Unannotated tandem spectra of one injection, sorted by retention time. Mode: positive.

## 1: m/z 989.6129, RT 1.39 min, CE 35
s (>25%)	133.086,936.721,636.455,351.390,204.842,177.111,392.759,335.293,950.217
m (5-25%)	156.931,241.210,166.959,160.125,234.768

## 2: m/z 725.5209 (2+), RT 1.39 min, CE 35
s (>25%)	133.086,177.112,173.460
m (5-25%)	221.138,341.342,147.359,725.522,283.175,199.125,131.070,243.152,1080.795,1213.869,1124.821

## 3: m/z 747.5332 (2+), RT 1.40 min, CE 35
s (>25%)	133.086,173.458,177.112,749.537
m (5-25%)	221.139,341.342,749.034,134.089,740.526,731.544,1302.915,283.175,851.203,1226.177

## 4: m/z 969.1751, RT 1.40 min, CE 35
s (>25%)	508.770,133.086,118.020,171.015,115.894

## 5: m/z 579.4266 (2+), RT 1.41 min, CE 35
s (>25%)	133.086,177.112,173.459
m (5-25%)	221.138,117.091,313.310,740.466,964.704,357.337,199.126,696.439,832.638,1009.748,920.687

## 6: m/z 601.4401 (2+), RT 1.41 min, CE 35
s (>25%)	133.086,177.112,173.464,221.138
m (5-25%)	173.455,134.089,965.716,283.174,313.309,243.151,877.663,178.116,357.337,117.091

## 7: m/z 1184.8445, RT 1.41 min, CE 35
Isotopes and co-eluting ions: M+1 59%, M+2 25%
s (>25%)	133.086,737.709,1055.828,740.557,806.753,997.532,1099.148,323.186,422.165,692.964,523.757,241.229,268.089,315.238

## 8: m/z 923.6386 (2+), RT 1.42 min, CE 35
s (>25%)	173.462,177.112
m (5-25%)	1142.678,468.327,757.222,284.900,258.696,514.205,242.862,207.644,341.343,197.921,221.139,169.807

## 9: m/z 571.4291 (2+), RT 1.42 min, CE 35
s (>25%)	173.462,133.086,177.112,555.436
m (5-25%)	232.907,368.822,300.895,199.125,134.089,373.235,573.436,428.763,368.883,178.114

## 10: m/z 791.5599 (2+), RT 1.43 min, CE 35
s (>25%)	173.463,133.086,177.112
m (5-25%)	173.454,221.138,353.217,1439.377,648.892,341.342,202.528,416.549,509.480,148.072,298.182

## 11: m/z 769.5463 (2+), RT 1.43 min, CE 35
s (>25%)	173.463,133.086,177.112,221.138,173.454
m (5-25%)	769.546,341.341,199.125,1325.353,309.191,286.842,422.172,335.162,891.380

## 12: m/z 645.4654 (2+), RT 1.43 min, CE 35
s (>25%)	133.086,173.463,177.112
m (5-25%)	221.138,173.453,460.284,960.597,313.311,117.091,740.466,243.151,357.337,872.537,441.271

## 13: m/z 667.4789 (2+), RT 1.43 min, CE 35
s (>25%)	173.457,133.086,177.112
m (5-25%)	221.138,313.311,173.466,229.652,357.336,243.151,659.467,951.683,283.950,428.091,487.911

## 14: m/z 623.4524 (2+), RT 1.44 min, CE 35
s (>25%)	133.086,173.459,177.112,147.357
m (5-25%)	199.125,221.138,147.366,147.346,1097.279,175.096,117.091,784.488,375.490,552.824

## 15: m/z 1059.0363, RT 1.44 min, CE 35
s (>25%)	806.176,274.742,490.793,659.401,978.982,942.951,325.323,251.101,107.002

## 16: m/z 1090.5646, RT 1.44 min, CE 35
s (>25%)	1031.985,171.076,1025.505,584.764,534.239,327.697,268.129,163.147,178.188,136.103,120.029

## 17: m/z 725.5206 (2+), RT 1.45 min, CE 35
s (>25%)	133.086,173.461,177.112
m (5-25%)	1170.843,265.164,1105.139,1104.989,221.139,199.125,1213.872,134.089,462.608,717.611,196.808

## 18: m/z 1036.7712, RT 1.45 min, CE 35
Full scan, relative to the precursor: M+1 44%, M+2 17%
s (>25%)	171.076,1021.760,258.028,310.823,316.861,172.166,102.050,104.139

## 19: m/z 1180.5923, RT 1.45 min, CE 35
s (>25%)	1180.602,171.076,1115.846,980.927,775.591,588.442
m (5-25%)	685.724,253.759,315.044,172.118,271.285,143.081,153.112,117.890

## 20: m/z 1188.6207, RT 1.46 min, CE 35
s (>25%)	595.425,744.490,1035.107,392.892,390.433,406.857,767.983,115.086,176.797,160.152,159.153,141.088,128.037

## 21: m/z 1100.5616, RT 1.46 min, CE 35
s (>25%)	127.086,171.076,469.568,1065.513,988.494,892.755,813.521,687.339,837.702,515.955,292.174,244.131,153.137,143.082

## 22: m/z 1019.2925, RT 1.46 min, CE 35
s (>25%)	171.076,155.081,451.372,864.185,936.653,633.807,161.167,336.132,167.080,325.979,127.087,153.149,126.088,104.084

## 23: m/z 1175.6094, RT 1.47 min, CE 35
s (>25%)	171.076,1170.826,643.188,446.304,183.141,133.086,389.327,269.183,184.233,127.086,127.966,133.918,125.941

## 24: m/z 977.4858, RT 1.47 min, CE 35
s (>25%)	171.076,632.298,935.703,773.714,294.327,120.080,419.660,197.196,255.096,234.123,132.081,140.918,127.086

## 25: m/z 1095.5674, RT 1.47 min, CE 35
s (>25%)	1095.554,667.739,155.081,171.077,1088.557,352.229,813.113
m (5-25%)	394.904,377.748,144.977,108.842

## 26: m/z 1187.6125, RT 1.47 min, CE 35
s (>25%)	171.077,677.364,226.118,1076.823,155.081,219.090,127.087,410.241,353.421,479.949,203.841

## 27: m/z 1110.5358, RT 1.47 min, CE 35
s (>25%)	1110.546,1104.191,171.076,211.219,216.786,383.290,437.115,247.101,169.801,160.174,169.021,127.087,122.005

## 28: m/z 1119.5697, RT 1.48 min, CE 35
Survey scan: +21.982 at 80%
s (>25%)	1119.567,171.077
m (5-25%)	1112.596,708.069,444.057,535.893,1074.055,412.759,443.181,127.087,178.788,141.846,154.014,129.102

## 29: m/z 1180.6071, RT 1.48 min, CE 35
s (>25%)	1180.593,171.076
m (5-25%)	1167.596,201.856,538.157,838.406,601.283,197.837,435.880,201.882,247.133,166.060,154.931,128.899

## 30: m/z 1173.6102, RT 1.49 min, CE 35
s (>25%)	150.848,321.335,226.119,273.195,468.820,403.265,468.564,620.606,227.245,215.867,168.092,157.997,115.086,149.191

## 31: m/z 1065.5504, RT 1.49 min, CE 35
s (>25%)	1065.543,129.102,127.087,993.814,1046.994,959.311,382.911
m (5-25%)	510.859,263.729,171.076,159.836,157.206,176.843,142.032

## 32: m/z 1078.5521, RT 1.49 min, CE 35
s (>25%)	1078.536
m (5-25%)	155.081,979.009,171.076,293.746,197.035,176.021,185.151,133.086,129.102,147.931,183.863,167.955,203.185

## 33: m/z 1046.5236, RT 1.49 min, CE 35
s (>25%)	1046.517,171.076,129.102
m (5-25%)	672.409,1025.270,961.573,331.376,451.121,627.273,254.112,246.746,272.834,317.282,127.086

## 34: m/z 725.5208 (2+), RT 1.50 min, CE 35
s (>25%)	133.086,177.112,173.464,173.454
m (5-25%)	221.138,717.509,341.342,178.115,134.089,199.125,1005.619,283.173,718.016,1213.880

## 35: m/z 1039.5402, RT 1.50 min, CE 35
s (>25%)	1039.529
m (5-25%)	155.081,171.076,449.548,1010.767,335.137,226.120,217.024,325.949,120.080,211.108,100.981

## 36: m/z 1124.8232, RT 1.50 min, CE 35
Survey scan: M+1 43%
s (>25%)	127.086,171.076,226.117,487.224,238.119,1120.572,224.838,1046.501,851.845,211.106,399.706,133.086,143.959,129.905

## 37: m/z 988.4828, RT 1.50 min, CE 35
s (>25%)	171.076,698.593,609.808,644.639,824.417,127.086,967.445,804.504,818.338,129.102,143.081,705.661,181.159,131.148

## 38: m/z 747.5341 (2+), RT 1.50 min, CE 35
s (>25%)	173.456,133.086,173.465,177.112
m (5-25%)	221.138,1486.424,458.681,353.216,595.042,296.925,552.024,308.732,238.167,138.206

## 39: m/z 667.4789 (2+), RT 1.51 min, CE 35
s (>25%)	173.463,133.086,177.112
m (5-25%)	221.138,173.453,313.311,131.070,658.964,386.996,636.659,922.007,611.408,321.532,506.036

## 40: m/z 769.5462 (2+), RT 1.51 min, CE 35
s (>25%)	173.463,133.086,177.112
m (5-25%)	221.138,173.453,1339.986,1248.673,663.218,1291.839,385.368,341.801,258.742,170.134,369.749

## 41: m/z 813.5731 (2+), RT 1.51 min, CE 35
s (>25%)	173.462
m (5-25%)	177.112,1345.927,297.895,251.793,327.417,664.798,408.179,399.522

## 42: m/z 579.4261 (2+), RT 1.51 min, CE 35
s (>25%)	133.086,173.456,173.465,177.112,221.138
m (5-25%)	309.190,117.091,964.711,199.123,357.338,397.244,299.763,239.148,920.682

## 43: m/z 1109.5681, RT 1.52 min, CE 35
s (>25%)	1109.561
m (5-25%)	171.076,143.081,885.317,281.844,878.380,729.949,241.847,645.871,183.203,264.853,110.071,104.078,126.145

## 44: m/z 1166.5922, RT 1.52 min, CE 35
s (>25%)	1166.582
m (5-25%)	171.076,1148.086,1079.505,951.599,665.934,876.152,403.719,181.824,263.238

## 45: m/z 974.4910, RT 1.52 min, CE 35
s (>25%)	974.493,171.076
m (5-25%)	155.081,864.444,127.086,683.167,129.102,822.055,169.134,226.119,793.051,609.213,133.085,183.150

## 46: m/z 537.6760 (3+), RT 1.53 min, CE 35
s (>25%)	173.458,177.112,221.138,199.125,173.453
m (5-25%)	173.466,221.640,283.175,679.411,173.472,178.115,265.165,353.217,243.151

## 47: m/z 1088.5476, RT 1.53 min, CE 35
s (>25%)	1088.556
m (5-25%)	171.076,1031.500,155.081,802.767,169.134,129.102,457.111,404.792,255.107,509.894,217.057,243.818,192.793

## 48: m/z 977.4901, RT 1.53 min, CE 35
s (>25%)	977.480
m (5-25%)	268.129,171.076,969.468,974.108,226.118,155.081,242.113,200.089,430.229,962.520,161.028,234.125,194.884

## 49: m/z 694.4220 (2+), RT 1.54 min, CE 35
s (>25%)	173.457,133.086,177.112,173.466,327.201
m (5-25%)	283.174,221.138,155.081,175.097,1034.571,371.227,169.134,1271.476,1221.710

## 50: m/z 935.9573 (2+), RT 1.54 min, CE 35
s (>25%)	173.464,173.455
m (5-25%)	926.947,155.081,598.562,226.118,1846.718,904.456,798.413,903.450,1238.645,918.423,242.503,242.115

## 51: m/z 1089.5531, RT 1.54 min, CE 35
s (>25%)	1089.563
m (5-25%)	171.076,788.390,351.175,143.081,226.059,610.465,127.086,214.106,169.007,115.954,111.986

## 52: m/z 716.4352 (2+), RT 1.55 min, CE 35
s (>25%)	133.086,173.457,177.112
m (5-25%)	503.307,241.216,283.175,699.488,239.149,327.201,221.139,173.466,371.228,707.841,242.151

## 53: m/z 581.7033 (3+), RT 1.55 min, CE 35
s (>25%)	177.112,221.138,173.455,173.465,199.125,353.218
m (5-25%)	243.151,283.175,855.505,221.640,265.165,872.538,485.299,911.916

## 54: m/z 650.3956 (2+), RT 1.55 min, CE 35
s (>25%)	133.086,173.464,173.454,177.112
m (5-25%)	283.175,239.149,171.076,327.201,287.148,155.070,195.122,331.177,419.229,463.254

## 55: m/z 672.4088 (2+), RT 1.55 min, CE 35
s (>25%)	173.458,133.086,177.112,459.280
m (5-25%)	283.175,239.148,241.217,327.202,708.504,371.227,655.457,221.138,155.081,415.252

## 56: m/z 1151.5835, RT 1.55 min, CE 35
s (>25%)	1151.567
m (5-25%)	450.255,1039.346,155.081,171.076,1097.546,226.118,236.247,939.413,192.780,331.038,792.763,284.160,114.851

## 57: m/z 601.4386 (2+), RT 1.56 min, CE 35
s (>25%)	173.456,133.086,173.465
m (5-25%)	177.112,221.138,155.081,1100.436,173.682,430.210,364.195,268.129,530.526,184.332,241.216

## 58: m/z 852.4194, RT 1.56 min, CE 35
s (>25%)	171.076,703.347,155.081,120.081,514.260,686.013,809.503,756.693,846.263,621.330,781.925,390.086,798.415,136.075

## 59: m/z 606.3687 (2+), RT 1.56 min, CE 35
s (>25%)	133.086,173.463,239.149,177.112,173.454
m (5-25%)	589.341,195.122,243.123,331.175,287.149,155.070,283.175,371.228,111.044

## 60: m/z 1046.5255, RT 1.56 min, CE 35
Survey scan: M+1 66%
s (>25%)	171.076,155.081,226.118,143.081,620.355,678.860,651.667,537.263,226.155,1014.008,899.424,1037.513,971.461,510.733

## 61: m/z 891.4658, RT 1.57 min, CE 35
s (>25%)	891.476
m (5-25%)	155.081,171.076,304.736,882.929,858.908,418.176,701.859,129.102,505.960,678.343,377.322,323.402,394.207

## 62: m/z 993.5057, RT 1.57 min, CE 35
s (>25%)	993.491
m (5-25%)	133.086,169.134,268.128,550.326,226.119,221.138,155.081,308.123,360.658,168.087,337.801,127.087,134.029

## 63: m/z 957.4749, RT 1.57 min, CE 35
s (>25%)	957.480,171.076
m (5-25%)	155.081,127.087,502.523,834.654,574.195,614.708,913.562,377.997,587.836,169.133,242.150,178.960

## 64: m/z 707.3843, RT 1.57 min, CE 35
s (>25%)	155.082,707.388,169.134,226.120,127.087,143.082,171.077,86.060,698.335,129.103,169.098,666.338,686.009,282.145

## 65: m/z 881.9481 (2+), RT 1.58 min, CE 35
s (>25%)	881.950,173.456
m (5-25%)	147.362,173.465,703.847,171.076,872.947,147.353,155.082,703.345,147.342,1405.684,872.439,286.140

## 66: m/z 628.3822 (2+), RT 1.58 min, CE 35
s (>25%)	133.086,173.464,173.455,415.254,177.112
m (5-25%)	239.149,283.175,241.216,195.123,327.201,459.281,287.149,155.070,331.175

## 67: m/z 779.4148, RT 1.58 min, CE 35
s (>25%)	779.418
m (5-25%)	127.086,169.133,129.102,226.119,171.076,86.060,133.085,89.059,160.059,144.949,116.891

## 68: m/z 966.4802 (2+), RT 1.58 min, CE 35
s (>25%)	173.457
m (5-25%)	173.467,171.076,895.131,1062.556,998.144,1117.548,872.457,402.169,674.977,639.936,155.081,237.495,211.877

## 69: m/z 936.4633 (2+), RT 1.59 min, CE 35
s (>25%)	173.461
m (5-25%)	171.076,268.129,155.082,918.508,297.841,904.441,1641.763,1400.016,1647.010,1684.663,553.124,570.152,458.767

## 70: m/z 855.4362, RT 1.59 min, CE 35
s (>25%)	143.081,155.081,171.076,226.118,268.129,120.080,127.086,129.102,128.071,101.918

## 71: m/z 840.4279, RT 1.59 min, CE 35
s (>25%)	840.435
m (5-25%)	171.076,129.102,127.087,155.081,311.135,636.432,532.421,115.086,239.116,226.108,153.847,110.072,103.996

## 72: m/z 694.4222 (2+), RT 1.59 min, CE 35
s (>25%)	173.461,133.086
m (5-25%)	155.081,327.201,129.102,572.829,382.211,171.076,169.134,1194.395,384.488,1214.260,696.228,1116.567

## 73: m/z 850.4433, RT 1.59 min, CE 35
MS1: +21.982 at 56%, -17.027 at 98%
s (>25%)	171.077,580.569,228.096,242.113,402.674,584.014,137.906,127.086,155.081,115.087,173.136,98.124,103.005,94.942

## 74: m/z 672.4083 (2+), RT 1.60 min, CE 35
s (>25%)	173.462,133.086,177.112,459.280
m (5-25%)	173.453,327.202,241.216,283.175,239.149,171.076,373.191,1294.699,371.228,591.113

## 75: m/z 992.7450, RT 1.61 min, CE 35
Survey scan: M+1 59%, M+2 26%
s (>25%)	133.086,929.476,143.081,171.076,976.716,939.025,177.112,496.520,845.155,222.752,169.133,127.086,129.102,197.092

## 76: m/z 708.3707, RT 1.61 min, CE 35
s (>25%)	155.083,127.087,129.103,171.077,86.060,600.697,87.045,461.818,86.097,128.071,338.804,89.060,565.372,689.357

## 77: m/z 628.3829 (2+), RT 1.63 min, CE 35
s (>25%)	173.461,133.086,415.254
m (5-25%)	177.112,155.081,283.175,241.216,127.086,611.476,327.201,226.118,129.102,171.076,310.139

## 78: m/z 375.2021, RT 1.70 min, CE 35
s (>25%)	375.201
m (5-25%)	70.065,129.102,120.081,72.081,262.117
w (<5%)	128.070,278.112,329.158,67.014,166.086,276.132,164.921,100.087

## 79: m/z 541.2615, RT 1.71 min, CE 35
s (>25%)	86.096,72.081,160.108,89.060,86.060,129.102,130.097,102.102,128.070,242.149,133.086,100.087,298.178,87.044

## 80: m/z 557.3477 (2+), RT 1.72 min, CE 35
s (>25%)	105.070,133.086,173.457,121.065,177.112
m (5-25%)	992.603,221.138,175.096,269.154,225.127,494.369,457.003,394.780,155.209

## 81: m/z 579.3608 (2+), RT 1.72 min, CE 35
s (>25%)	173.459,133.086,177.112,121.064,1036.618
m (5-25%)	269.153,221.139,784.483,131.085,283.176,658.026,679.411,225.128,569.749

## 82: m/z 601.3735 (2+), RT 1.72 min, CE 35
s (>25%)	173.460,133.086,121.065,147.363,177.112,147.353
m (5-25%)	269.153,221.138,147.372,147.343,147.382,505.183,941.751,225.128

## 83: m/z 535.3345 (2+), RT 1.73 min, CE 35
s (>25%)	105.070,173.459,133.086,121.064
m (5-25%)	948.571,177.112,221.138,269.154,147.080,165.091,652.406,949.575,876.531,599.374

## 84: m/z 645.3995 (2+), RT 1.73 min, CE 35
s (>25%)	133.086,173.463,177.112,221.138,121.065
m (5-25%)	269.154,173.454,636.951,117.091,199.125,811.488,309.190,459.280,175.096

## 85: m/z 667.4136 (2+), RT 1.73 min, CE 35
s (>25%)	133.086,177.112,173.461,221.138
m (5-25%)	269.153,147.360,121.064,147.351,1052.761,129.102,199.125,147.370,147.341,353.218

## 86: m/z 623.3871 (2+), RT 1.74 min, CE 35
s (>25%)	173.462,133.086,177.112,147.363,147.351,121.065,147.342,147.372
m (5-25%)	265.164,117.091,147.381,983.856,342.763,529.347

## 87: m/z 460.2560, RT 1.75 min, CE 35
s (>25%)	460.253,70.065
m (5-25%)	200.139,129.102,89.060,103.075,88.864,313.092,306.311,376.200,120.081,73.028,231.928,111.941

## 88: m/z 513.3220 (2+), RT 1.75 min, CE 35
s (>25%)	105.070,133.086,121.065,904.548
m (5-25%)	173.457,177.112,327.202,221.138,328.205,165.090,905.550,269.153,147.080,496.392

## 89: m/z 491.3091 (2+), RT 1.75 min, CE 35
s (>25%)	105.070,133.086,121.065,860.520
m (5-25%)	177.112,173.458,269.153,165.091,843.495,861.524,147.080,147.354,147.363,131.085

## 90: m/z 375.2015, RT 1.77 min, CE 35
s (>25%)	375.202
m (5-25%)	129.102,70.065,115.086,223.904,86.096,170.787,71.085,72.081,161.850,157.954

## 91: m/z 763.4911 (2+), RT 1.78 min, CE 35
s (>25%)	227.200,173.456,133.086
m (5-25%)	173.466,177.112,225.128,228.203
w (<5%)	147.080,283.175,155.070

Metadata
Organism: Homo sapiens
MS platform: Obitrap ID-X Tribrid
Sample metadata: decomposition stage: Skeletonised; time: 872 days post-mortem; method: reversed-phase C18, positive ESI, lipidomics; material: tibial bone; clinical group: deceased body donor
Study: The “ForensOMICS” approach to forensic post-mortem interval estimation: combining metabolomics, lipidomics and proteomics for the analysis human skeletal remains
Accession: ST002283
